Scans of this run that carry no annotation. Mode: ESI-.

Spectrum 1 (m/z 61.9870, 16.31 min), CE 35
strong (>30%): 61.9952 61.9871
weak (<5%): 60.9919

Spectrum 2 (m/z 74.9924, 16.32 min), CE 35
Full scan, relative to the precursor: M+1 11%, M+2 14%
strong (>30%): 74.9925
weak (<5%): 59.9660

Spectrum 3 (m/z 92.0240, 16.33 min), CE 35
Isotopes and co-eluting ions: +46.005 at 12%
strong (>30%): 92.0241 65.0133
medium (5-30%): 50.0024

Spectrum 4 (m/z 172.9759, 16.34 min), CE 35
strong (>30%): 172.9759 132.9832 74.9925
medium (5-30%): 154.9587 154.9467 132.0556 90.9701
weak (<5%): 146.0715 146.0349 133.9839 119.0239 106.0397 81.0446 67.0289 65.0133

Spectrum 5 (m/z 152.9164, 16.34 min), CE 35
strong (>30%): 152.9165
weak (<5%): 134.9592 94.9920 82.0285 78.9579 74.9925 72.1060

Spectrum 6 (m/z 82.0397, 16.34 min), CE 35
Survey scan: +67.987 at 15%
strong (>30%): 82.0398
medium (5-30%): 66.0086 65.9973 64.0181
weak (<5%): 55.0832 51.9459

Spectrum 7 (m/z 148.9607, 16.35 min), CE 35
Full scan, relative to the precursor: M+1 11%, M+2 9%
strong (>30%): 148.9608 74.9925
weak (<5%): 106.0397 90.9700

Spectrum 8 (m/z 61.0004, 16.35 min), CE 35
strong (>30%): 60.9918

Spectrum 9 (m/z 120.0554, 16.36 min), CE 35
strong (>30%): 120.0555
medium (5-30%): 94.9918
weak (<5%): 105.0320 102.9219 93.0081 84.0529 79.0289 65.0132 61.9871

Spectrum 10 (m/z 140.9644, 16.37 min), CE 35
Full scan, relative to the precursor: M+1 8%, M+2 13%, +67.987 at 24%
strong (>30%): 74.9925
medium (5-30%): 63.9612
weak (<5%): 140.9644 75.9933

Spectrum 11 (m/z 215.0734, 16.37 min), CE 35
strong (>30%): 215.0735
medium (5-30%): 174.9402 149.1154 148.9608 147.0997 143.9997 66.9648 65.9570
weak (<5%): 192.9510 188.9540 173.0822 172.0029 171.0193 159.0108 158.0154 158.0073 156.9074 151.1222 149.9615 144.0079 142.9963 139.0418 138.0385 136.9389 132.9832 93.9757 93.0527 92.0493 90.9699 74.9925 64.9690 63.9611

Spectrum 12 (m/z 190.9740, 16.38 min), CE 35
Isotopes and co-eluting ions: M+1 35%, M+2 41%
strong (>30%): 190.9742
medium (5-30%): 164.9386 90.9702
weak (<5%): 172.9631 168.9607 150.9584 148.0508 134.9809 132.9832 108.0557 106.0399 76.9901 74.9926

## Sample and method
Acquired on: Q Exactive
Preparation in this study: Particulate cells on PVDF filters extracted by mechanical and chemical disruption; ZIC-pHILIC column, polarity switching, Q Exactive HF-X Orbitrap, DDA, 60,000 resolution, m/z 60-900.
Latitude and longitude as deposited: 48.15 N, 123.01 W
Time: 6 hours
Treatment: 13C7,15N-labelled homarine
Material: marine particulate matter on filter
Dose: 90 nM
Method: HILIC negative mode DDA
Setting: Puget Sound seawater, 8 m depth, summer
Study: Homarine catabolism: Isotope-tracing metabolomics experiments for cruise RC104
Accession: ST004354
